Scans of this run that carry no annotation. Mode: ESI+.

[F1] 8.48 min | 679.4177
[679.4186/100 551.3285/6 607.3913/5 268.1260/5 538.3714/4 353.2673/4 323.1824/4 267.1234/4 528.2949/4 663.4528/4 325.1909/4 360.2249/3 426.2522/3 465.1848/3 377.1682/3 420.2515/3 578.5135/3 436.1953/3 449.3083/2 418.1867/2 619.3534/2 207.8090/2 521.5125/2 620.3673/2 349.2108/2 544.2485/2 184.0763/2 447.3296/2]

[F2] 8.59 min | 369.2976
[369.2969/100 214.1216/15 324.3259/12 173.1296/11 157.1034/10 134.1063/10 216.1372/10 123.1144/9 172.0750/9 324.3843/9 79.0532/8 107.0846/8 87.1008/8 241.1918/8 256.3052/8 283.1384/8 157.1906/7 175.1468/7 231.1057/7 367.3268/7 186.1397/7 130.0763/7 199.1438/7 324.1051/7 77.0355/7 81.0684/7 73.8911/6 177.1704/6]

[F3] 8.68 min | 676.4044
[676.4022/100 306.1700/27 616.3795/20 260.1638/17 617.3922/11 607.3892/10 231.0939/10 537.4830/10 249.1110/9 288.1590/8 504.2541/8 324.1881/8 577.5196/8 578.5154/7 221.1141/6 262.2296/6 564.2728/6 175.0761/6 244.1339/6 556.3635/6 155.0177/6 505.2940/6 243.1627/6 287.1299/6 318.1745/6 395.2558/6 291.1700/6 335.1452/6]

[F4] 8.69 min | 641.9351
[641.9318/100 389.2543/41 244.1627/38 447.2878/35 175.1324/30 186.1215/30 117.0906/28 622.4037/24 331.2109/24 157.1211/23 265.1606/22 448.2919/20 264.1807/20 101.0725/19 215.1396/19 563.3879/19 371.2347/19 505.3365/19 133.0816/18 185.0675/17 329.2072/17 177.1243/16 365.2513/16 432.3720/16 264.2706/16 157.0979/15 390.2150/15 619.4017/15]

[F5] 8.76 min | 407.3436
[407.3425/100 184.0764/22 182.0817/12 264.2719/11 405.3412/8 265.2686/8 81.0738/8 94.0638/8 163.0792/8 104.0801/7 383.0640/7 267.1060/7 278.1004/7 350.3504/7 172.1424/7 188.9846/7 118.0722/7 124.9964/6 231.2055/6 241.1333/6 154.1352/6 395.9354/6 289.0764/6 361.1330/6 273.2224/6 379.9307/6 159.0830/6 236.1311/6]

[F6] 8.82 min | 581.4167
[397.3658/100 421.2520/68 283.2614/63 307.1989/55 280.1539/54 223.1446/53 367.2235/42 335.1961/40 497.3604/39 325.2128/35 173.0210/34 521.3871/33 409.2644/31 317.1871/31 289.1905/30 279.2031/30 262.1751/29 311.1562/29 278.1413/29 363.2610/26 308.2022/24 98.9862/24 251.1386/24 410.3625/24 269.1529/23 264.2730/20 581.4144/18 498.3621/18]

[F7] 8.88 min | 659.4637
[117.0916/100 186.1239/49 175.1346/46 291.2161/45 233.1727/36 389.2563/35 520.5079/32 331.2058/30 118.0938/28 157.1227/28 545.3832/27 607.3901/27 657.3526/25 447.2930/18 177.1229/17 166.1345/17 505.3280/17 434.3578/17 184.0708/16 231.1526/16 265.1700/16 349.2536/16 116.0848/16 263.1605/16 108.0877/16 109.0851/16 157.1044/16 229.1186/15]

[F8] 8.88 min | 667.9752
[361.2107/100 608.4382/77 607.4313/74 332.1819/62 186.1249/60 379.2297/58 447.2948/58 563.3777/52 175.1326/47 495.3145/45 389.2490/42 495.2706/37 421.2425/37 343.1988/37 157.1222/35 117.0891/34 288.1578/34 233.1726/33 264.2645/32 108.0888/32 144.0802/32 302.2073/31 244.1697/30 488.3375/30 280.2626/29 570.2856/29 99.0838/28 434.7639/28]

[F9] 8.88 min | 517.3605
[517.3594/100 303.1663/47 405.2348/41 515.3806/35 406.2337/22 275.1763/20 304.1501/18 177.0567/17 107.0497/17 305.1717/17 276.1617/16 436.1743/15 256.1332/14 193.0562/14 294.1717/14 398.2606/14 261.1714/13 259.1706/13 153.0832/13 461.2941/13 500.3679/13 213.0697/13 269.1404/13 304.1775/12 214.0824/12 321.1758/12 194.0934/12 177.0885/12]

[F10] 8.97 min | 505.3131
[505.3120/100 237.1112/61 393.1849/20 502.3068/17 205.1741/16 375.1989/15 442.2911/15 469.4113/15 238.1117/14 209.1125/14 503.2989/14 121.1002/13 330.1632/13 194.1281/12 443.3105/12 85.0263/11 317.1938/11 331.1705/11 190.1253/11 395.1972/11 289.1874/10 277.1894/10 188.1111/10 195.0999/10 207.1788/9 127.0493/9 139.0473/9 175.1494/9]

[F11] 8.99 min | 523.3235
[523.3237/100 279.1353/21 521.3092/18 379.2496/17 264.1230/16 262.1046/11 192.1418/10 521.3923/9 236.1256/9 214.1056/8 361.2273/8 233.1267/8 391.2527/8 521.0764/8 325.2070/8 467.2803/8 238.1115/7 150.0925/7 236.1506/7 145.1080/7 174.0925/7 174.0305/7 218.1149/7 117.0720/7 206.1187/7 279.1787/7 304.1871/6 193.0921/6]

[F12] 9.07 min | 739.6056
[381.2980/100 184.0741/35 382.3001/22 683.5012/9 185.0787/8 95.0863/6 682.4775/5 164.0075/5 558.4836/5 695.4550/5 736.4377/5 277.2224/4 601.5167/4 293.1291/4 260.1618/4 737.4460/4 383.3054/4 537.5279/4 363.3119/4 597.4825/3 680.4646/3 120.9685/3 683.6228/3 328.1939/3 357.1805/3 392.1352/3 218.1471/3 411.2711/3]

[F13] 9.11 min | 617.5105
[617.5070/100 446.2523/66 615.5760/64 540.0067/59 558.3803/56 281.1369/53 311.1439/46 264.2643/43 184.0714/42 506.2711/42 557.3833/41 559.3730/37 277.1414/35 477.3290/32 239.0917/29 396.2714/28 263.1216/28 244.1925/27 615.4518/27 211.0566/26 477.9992/26 509.2566/26 237.0700/25 447.2540/25 251.1238/23 267.1546/23 284.1515/23 196.1396/23]

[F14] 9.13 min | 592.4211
[322.1661/100 350.1559/77 190.1211/44 235.1331/43 304.1539/41 264.2680/40 352.1615/37 592.4224/32 264.1249/31 263.1277/31 286.1446/31 281.1398/30 435.3076/26 532.3357/26 227.0997/26 531.3303/26 286.1876/26 590.4717/25 207.1105/24 161.1357/22 290.0950/21 180.1119/20 304.3332/20 310.3105/20 481.3015/20 278.1703/19 219.1322/19 308.1737/19]

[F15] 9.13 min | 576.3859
[576.3864/100 362.1858/39 464.2604/37 464.2188/32 250.0681/30 465.2642/25 574.3821/23 380.2003/21 264.2725/20 352.1366/19 104.1107/18 183.0261/17 185.1947/16 191.1197/16 334.2053/16 437.3423/16 98.1069/16 223.0562/16 464.3224/15 275.1432/15 274.1830/14 308.2924/14 233.1716/14 335.1417/14 137.0460/14 228.1090/14 306.1995/14 335.1802/14]

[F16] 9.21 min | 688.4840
[549.4875/100 686.4361/73 685.4318/52 550.4861/39 186.1251/29 175.1336/27 157.1036/23 389.2536/22 381.2948/21 117.0916/20 313.2007/17 563.3796/15 505.3380/15 382.3013/14 233.1738/14 157.1193/13 621.4091/13 291.2139/11 679.4586/11 447.2922/11 551.4995/11 281.1019/11 252.1907/10 349.2565/10 194.0463/10 244.1585/10 331.2073/9 685.5349/9]

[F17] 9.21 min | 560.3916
[560.3880/100 239.0909/86 448.2625/64 451.2307/34 401.2886/31 240.0959/29 211.0904/26 222.0837/24 391.2079/24 149.1005/24 95.0825/23 286.1805/23 327.2046/22 276.1581/22 503.3275/22 390.2274/22 287.1465/21 496.6841/20 339.1068/20 449.2102/19 451.9820/19 229.1698/19 264.2548/19 93.0773/18 124.1223/18 193.0515/18 170.0701/18 178.1217/18]

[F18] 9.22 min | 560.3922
[560.3925/100 239.0955/41 451.2380/41 448.2635/30 449.2693/28 336.1481/22 446.2486/19 345.2172/18 264.2686/17 391.2090/17 401.2798/17 558.3748/15 176.0636/15 151.1415/14 131.1008/14 137.0574/13 319.1321/13 450.2645/13 376.2124/13 219.0646/13 203.1104/13 304.1871/13 226.1155/13 195.0694/12 221.0752/12 239.1464/12 258.1826/12 489.3307/12]

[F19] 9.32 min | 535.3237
[535.3230/100 264.2682/69 211.0604/68 193.0467/53 213.0784/40 363.1812/37 475.2947/36 282.2817/32 236.1284/29 248.1311/29 477.3140/28 254.1388/28 208.1392/28 250.1432/27 195.0630/23 400.3298/20 425.2164/19 495.2692/18 294.1253/18 151.0785/17 265.1342/17 533.3173/16 79.8754/16 149.0601/16 220.1275/15 335.2138/15 134.0971/15 214.0828/15]

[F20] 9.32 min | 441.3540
[441.3573/100 439.3742/26 328.1953/24 424.0825/16 207.1759/16 326.2864/15 438.3704/15 203.1783/15 293.2244/15 344.9684/15 133.0999/14 105.0721/14 120.0764/14 281.2983/14 107.0496/13 215.0723/13 106.0401/13 359.3595/12 369.8123/12 153.0930/11 152.1107/11 150.1338/11 189.1567/11 252.2694/11 281.2216/11 384.2903/11 137.0969/11 167.0341/10]

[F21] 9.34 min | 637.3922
[211.0959/100 637.3901/68 635.3735/37 251.0891/23 209.0832/18 212.0973/17 576.3648/12 272.1691/11 271.1196/10 523.2537/9 575.3518/9 577.3709/9 292.1598/8 538.3716/8 252.0926/8 578.3679/8 149.0966/8 264.2647/8 210.0906/7 336.1810/7 456.2022/7 272.1178/7 466.2487/7 465.2505/7 463.2286/6 269.1539/6 193.0866/6 171.1190/6]

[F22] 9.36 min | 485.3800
[485.3800/100 129.0695/12 225.0776/12 459.3665/12 95.0903/11 377.2002/10 167.0557/9 320.1772/9 162.0528/9 189.0475/9 197.0889/9 137.0575/9 373.2803/9 282.7474/9 157.0562/8 172.0825/8 342.3046/8 105.0396/8 228.2259/7 284.1731/7 375.1761/7 425.1274/7 171.0722/7 207.0731/7 393.3528/7 460.3000/7 121.1002/7 267.1678/7]

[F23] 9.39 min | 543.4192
[543.4199/100 258.1328/29 482.3857/21 370.2581/21 240.1211/19 185.0781/18 183.0641/15 156.0669/15 225.0738/14 212.1317/12 259.1362/11 209.0480/11 541.4316/11 128.0672/10 174.0758/10 184.0656/9 432.2295/9 483.3970/8 137.0642/7 371.2556/7 121.1027/7 138.0508/7 121.0607/7 179.0724/7 190.0626/7 207.0912/7 193.0863/7 225.1071/7]

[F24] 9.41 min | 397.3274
[397.3276/100 184.0715/18 97.8685/14 120.0479/12 203.1752/12 95.0843/12 265.2690/11 98.9649/11 195.1135/11 379.2910/11 285.1754/11 257.0624/10 109.1016/10 264.2680/10 97.0658/10 248.9649/10 191.1741/9 225.1518/9 246.2312/9 295.1915/9 238.2492/8 344.3186/8 292.0748/8 389.6706/8 119.0894/8 215.1421/8 332.9318/7 269.1302/6]

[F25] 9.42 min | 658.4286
[658.4316/100 547.3265/33 294.1323/33 265.0708/28 350.1895/28 368.2081/27 228.0830/26 598.4109/24 656.4130/22 487.3035/22 264.2672/21 341.1611/20 267.0779/20 318.1700/20 86.0926/19 305.1790/18 267.1225/18 308.1867/18 256.1160/17 185.0784/17 259.2118/16 184.0775/16 233.1915/15 600.4220/15 118.0828/15 180.0367/15 184.8913/15 395.2270/15]

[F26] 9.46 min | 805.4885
[527.3007/100 184.0744/90 415.1750/89 471.2381/67 528.3050/30 416.1780/23 805.4863/20 472.2378/19 378.1885/15 745.4592/14 582.2335/12 529.3102/11 803.4838/11 581.2372/11 619.2902/10 620.2936/9 676.3626/9 675.3456/8 563.2189/8 185.0759/8 732.4304/8 802.4769/8 684.4318/7 360.1754/7 263.1250/7 564.2289/7 323.1484/7 286.1788/6]

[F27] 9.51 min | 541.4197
[264.1230/100 183.0643/75 258.1320/55 197.0793/38 190.1215/38 151.0758/37 482.3753/35 264.2678/34 163.1151/33 265.1283/32 156.0693/30 256.2604/27 539.3375/27 220.0947/26 265.2688/26 165.0583/24 260.1623/24 169.0849/22 338.2009/21 109.0639/21 192.1386/21 194.1180/20 179.0643/20 121.0645/20 236.1278/20 282.2780/19 240.1215/19 218.1057/17]

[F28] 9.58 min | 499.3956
[499.3965/100 223.0938/5 136.0608/4 167.1055/4 136.1218/4 111.0789/4 157.0759/4 221.0749/4 138.0598/4 281.1683/4 496.0060/4 480.3401/4 115.0568/3 153.1397/3 173.1307/3 384.1237/3 131.0830/3 316.0817/3 397.2335/3 399.2328/3 121.0994/3 137.1295/3 195.1025/3 276.1543/3 187.0737/3 241.1053/3 475.4730/3 255.1697/3]

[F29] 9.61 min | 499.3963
[499.3958/100 223.0975/9 231.1116/7 240.0939/7 107.0640/7 187.0519/7 497.2995/7 256.9797/6 310.2003/6 208.1326/6 391.2145/6 497.3749/6 176.8159/6 235.2093/6 123.1122/6 219.1935/6 270.1488/6 136.0604/6 175.0678/5 179.0691/5 161.1353/5 151.0730/5 237.1124/5 240.1678/5 245.1252/5 249.1750/5 109.0601/5 365.3062/5]

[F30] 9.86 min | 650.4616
[260.1640/100 264.2682/66 650.4625/59 647.4173/33 538.3416/28 282.2817/27 261.1671/20 648.4161/19 280.1524/18 265.2690/16 292.1548/14 587.3896/12 426.2202/12 349.2103/12 121.1003/12 494.3446/12 235.1319/11 276.1944/11 493.3414/10 281.1379/10 614.6143/9 282.1426/9 549.4968/9 306.1361/9 526.4313/9 263.1250/8 274.1203/8 228.1349/8]

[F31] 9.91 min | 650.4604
[264.2673/100 260.1632/94 650.4634/73 647.4172/55 538.3353/48 648.4211/43 261.1605/34 306.1323/32 235.1324/24 539.3362/24 265.2718/24 252.2701/23 362.1925/22 263.1239/20 418.2537/20 282.2820/20 426.2123/19 587.3984/18 281.1384/17 329.1951/15 369.1857/15 537.2973/15 336.2410/15 589.4221/14 344.1811/13 408.2012/13 157.1218/13 283.1501/13]

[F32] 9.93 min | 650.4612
[650.4619/100 264.2682/80 260.1631/66 538.3377/62 647.4161/28 408.1964/25 281.1389/24 261.1659/22 648.4240/19 292.1520/17 362.1899/17 282.2788/16 336.2162/16 382.2189/16 539.3388/15 288.1325/14 352.1381/13 253.2710/13 492.3292/12 271.2614/12 347.1894/12 157.1225/12 260.1269/11 274.1855/11 520.3332/11 306.1376/11 381.2137/10 475.2569/10]

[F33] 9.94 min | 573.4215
[573.4197/100 461.2993/26 169.0495/24 247.1044/22 221.0451/21 462.3004/18 331.2332/16 179.0718/15 248.0835/14 460.2675/14 241.0664/13 177.0872/12 400.2438/12 359.2292/12 211.0621/12 463.2826/12 266.1365/12 295.1172/12 360.2112/10 224.0591/9 237.1093/9 248.1236/9 213.0694/9 349.1695/9 223.0598/9 332.2410/8 242.0761/8 253.1097/8]

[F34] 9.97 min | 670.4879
[610.4619/100 386.2136/71 211.0603/66 396.2751/57 498.3430/49 228.0879/41 284.1492/39 611.4669/35 255.0851/33 294.2033/29 322.2000/29 397.2828/29 302.1595/29 414.2881/28 98.0594/28 210.0756/28 264.2680/28 456.3001/27 369.2762/26 237.0735/26 260.1646/26 256.1539/25 266.1400/24 340.2105/24 280.1926/22 452.3408/21 387.2181/21 355.2938/21]

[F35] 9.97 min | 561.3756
[561.3746/100 559.3804/59 237.1118/53 388.2561/29 447.2386/25 559.5161/23 235.1329/23 263.1248/22 451.2614/22 531.3542/22 282.2723/18 207.1044/18 166.0858/18 120.0829/18 199.0782/17 218.1501/17 335.1010/17 308.2045/16 446.2815/16 291.1958/16 448.3261/16 162.9192/16 362.2896/15 339.1364/15 387.7545/15 449.2543/15 515.3068/15 469.3294/15]

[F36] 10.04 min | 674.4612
[674.4600/100 239.0910/31 156.1398/30 672.4411/24 237.0773/18 575.5015/16 200.1665/16 195.1019/15 257.1019/15 562.3385/15 193.0852/14 170.1570/12 219.0681/12 338.3400/11 142.1251/11 577.5203/10 100.0747/10 255.0832/10 560.3122/9 221.0828/8 671.5358/8 383.1695/8 265.2448/7 337.1581/7 397.1805/7 240.0898/7 561.3449/7 293.1360/7]

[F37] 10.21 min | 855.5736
[855.5704/100 378.1907/50 415.2224/38 376.1764/27 691.4447/21 360.1759/20 800.5104/20 433.2292/19 853.5723/18 434.2500/17 851.6913/17 260.1668/16 305.9833/16 577.5193/14 689.4621/14 420.1992/14 421.2597/14 422.2634/14 387.2281/13 489.2969/12 379.1979/12 421.2087/12 416.2309/12 270.1131/12 330.1721/11 435.2548/11 517.3390/11 438.2115/11]

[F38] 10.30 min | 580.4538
[264.1227/100 262.1056/30 190.1210/30 225.0754/26 192.1406/25 236.1269/23 218.1165/20 265.1270/20 220.0954/16 163.1127/16 165.1315/15 150.0929/14 193.1474/14 263.1105/10 207.0664/10 282.1326/9 216.1000/8 220.1304/8 234.1131/7 254.1366/7 109.0269/7 112.0426/7 164.1215/7 578.6478/7 121.0623/7 280.1151/7 365.2816/7 193.0870/7]

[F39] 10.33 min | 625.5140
[622.0284/100 264.2675/81 623.0398/47 455.2042/38 511.2547/35 456.2040/31 252.2663/23 210.1884/21 385.3615/19 540.0026/18 264.2981/18 239.0556/17 264.1217/17 174.1040/15 622.4474/15 280.1082/15 81.0755/14 282.2856/14 400.1362/14 105.0738/14 567.3365/14 313.2644/13 87.0452/13 109.0332/13 229.0945/12 243.9504/12 544.3687/12 308.0825/12]

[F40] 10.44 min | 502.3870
[390.2613/100 502.3886/77 372.2537/58 260.1277/44 278.1388/29 232.1356/29 136.0668/24 391.2680/21 457.2810/16 262.1364/15 278.1799/14 343.2193/14 172.9022/13 105.0721/12 152.9922/12 444.3032/12 422.9496/12 178.0659/12 373.2571/12 392.2659/12 175.1466/12 251.9666/12 374.2986/12 375.2530/12 231.0886/11 88.0459/11 245.1133/11 217.1179/11]

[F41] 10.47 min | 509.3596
[509.3600/100 397.2282/19 256.2676/12 172.1293/10 184.8889/10 133.0862/9 461.2471/9 348.9342/9 217.1004/9 247.1307/9 381.8166/9 246.1785/9 465.3589/9 289.2048/8 282.2898/8 321.2700/8 210.1682/8 246.1454/8 283.2857/8 423.7431/8 248.1693/8 175.0653/7 444.8103/7 101.0723/7 275.2139/7 490.3735/7 275.2766/7 387.8213/7]

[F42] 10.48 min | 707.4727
[707.4711/100 184.0733/26 646.4597/23 647.4644/18 705.4510/15 290.1394/9 336.1469/8 185.0775/6 563.5056/5 704.4897/5 157.1202/5 534.3382/4 696.7781/4 566.5557/4 464.2831/4 704.4573/4 494.3460/4 594.3497/4 382.2213/3 624.4813/3 260.1626/3 595.3570/3 591.4949/3 648.4785/3 423.2005/3 90.0586/3 336.2083/3 535.3452/3]

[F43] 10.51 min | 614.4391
[614.4381/100 502.3138/35 235.0942/14 390.1907/11 87.0451/10 221.0460/10 503.3143/9 239.0538/9 282.2711/8 447.2957/8 612.3975/8 239.0922/8 281.0991/8 179.0328/7 95.0825/7 328.2410/7 612.4805/7 243.8262/7 163.1427/7 417.3877/6 588.3852/6 150.1266/6 156.1184/6 165.0857/6 190.1040/6 195.0644/6 323.1933/6 193.0424/6]

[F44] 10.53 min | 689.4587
[689.4617/100 549.4845/15 687.4579/11 550.4939/9 517.3148/8 263.1217/8 383.2156/7 577.3480/7 306.2059/6 618.5299/6 388.0287/6 224.0974/6 443.2646/6 158.9952/6 99.0882/6 166.1191/6 291.2179/6 490.2369/6 686.4594/6 184.0775/5 235.1529/5 109.0996/5 236.1280/5 325.1796/5 151.1170/5 195.1471/5 402.8236/5 211.2002/5]

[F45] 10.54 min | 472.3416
[332.2202/100 360.2201/49 248.0886/32 158.0956/22 314.2044/20 415.3119/20 431.3345/13 110.1006/11 205.8562/11 412.3589/11 205.1381/10 144.9931/10 185.0808/9 282.3162/9 121.1034/9 223.9367/9 251.0586/9 189.1103/9 203.9299/9 142.0639/9 203.1019/9 469.4157/9 203.1783/9 220.1001/9 470.4585/9 82.9224/9 205.0641/9 326.2415/9]

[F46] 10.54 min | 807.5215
[807.5206/100 805.5126/18 388.2453/13 332.1817/10 463.2686/9 311.1112/8 803.5820/7 309.0986/7 367.1684/7 305.1447/7 748.4997/7 593.4086/6 477.3433/6 695.3879/6 288.1273/6 132.1019/6 661.4772/6 101.0605/6 117.0929/6 417.0547/6 705.5312/6 235.1485/6 411.1972/6 689.5140/6 417.1968/6 731.7109/6 87.0510/5 744.4967/5]

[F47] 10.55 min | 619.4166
[619.4153/100 507.2922/24 540.0004/18 616.4463/18 264.2704/14 617.5131/12 287.9442/11 282.2755/10 561.4286/9 455.9858/9 282.3098/8 616.5599/8 293.6844/8 242.2768/7 304.2220/7 336.3324/7 508.2899/7 325.2551/7 511.4024/7 153.0513/7 189.1651/7 477.9825/7 560.4342/7 344.2725/7 279.1555/7 109.0644/7 240.1952/7 393.3017/7]

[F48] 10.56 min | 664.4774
[664.4803/100 264.2695/67 552.3491/64 508.3591/40 252.2679/36 336.2155/33 661.4566/33 662.4922/29 440.2243/23 509.3600/22 264.3292/22 283.2758/21 380.2083/21 437.2754/20 384.3842/19 232.1345/19 297.1866/19 297.1009/18 604.4395/18 213.2079/18 396.2431/18 234.1468/18 492.3239/17 551.3356/17 354.2097/17 234.1681/17 330.8465/17 86.0946/16]

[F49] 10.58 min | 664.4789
[664.4762/100 264.2695/53 662.4900/30 551.3130/28 252.2674/25 260.1599/22 508.3606/21 396.2407/17 234.1532/17 278.1384/16 440.2247/14 265.2692/13 661.4567/13 338.2165/12 213.1327/12 431.0051/12 304.1183/11 392.2843/11 496.2798/11 219.1617/11 253.2735/11 630.6109/11 262.1441/11 469.3175/10 492.3250/10 155.1069/10 383.3408/10 210.1656/10]

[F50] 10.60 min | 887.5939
[887.5951/100 448.2294/15 365.1637/14 883.5994/13 550.2147/12 131.0372/12 786.5934/12 283.0390/12 379.2144/11 416.1665/10 189.1597/10 290.9724/10 421.2591/10 885.5742/10 375.1877/10 312.1399/10 382.1971/10 525.3737/10 751.5678/10 824.6255/10 829.5629/10 401.1541/9 523.2936/9 827.6697/9 207.1819/9 365.2017/9 443.2147/9 617.3511/9]

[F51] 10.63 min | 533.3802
[282.2789/100 533.3749/45 378.2978/22 281.2933/21 421.2517/16 531.3503/14 266.1700/13 531.3802/12 531.4734/11 530.5344/11 251.0522/11 430.5297/11 93.0715/10 268.1693/10 225.1430/10 283.2956/10 253.0404/10 266.2002/10 508.4841/10 282.2093/9 121.1001/9 376.2794/9 165.1316/9 462.4772/9 119.0873/9 225.2474/9 299.3061/9 192.1485/9]

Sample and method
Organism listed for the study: Homo sapiens
MS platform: maXis
Preparation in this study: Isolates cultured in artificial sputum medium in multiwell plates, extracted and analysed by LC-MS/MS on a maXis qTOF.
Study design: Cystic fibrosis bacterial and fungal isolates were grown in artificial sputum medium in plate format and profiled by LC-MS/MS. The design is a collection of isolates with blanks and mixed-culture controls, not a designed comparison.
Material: culture
Medium: artificial sputum medium
Study: CF Strains ASM Media
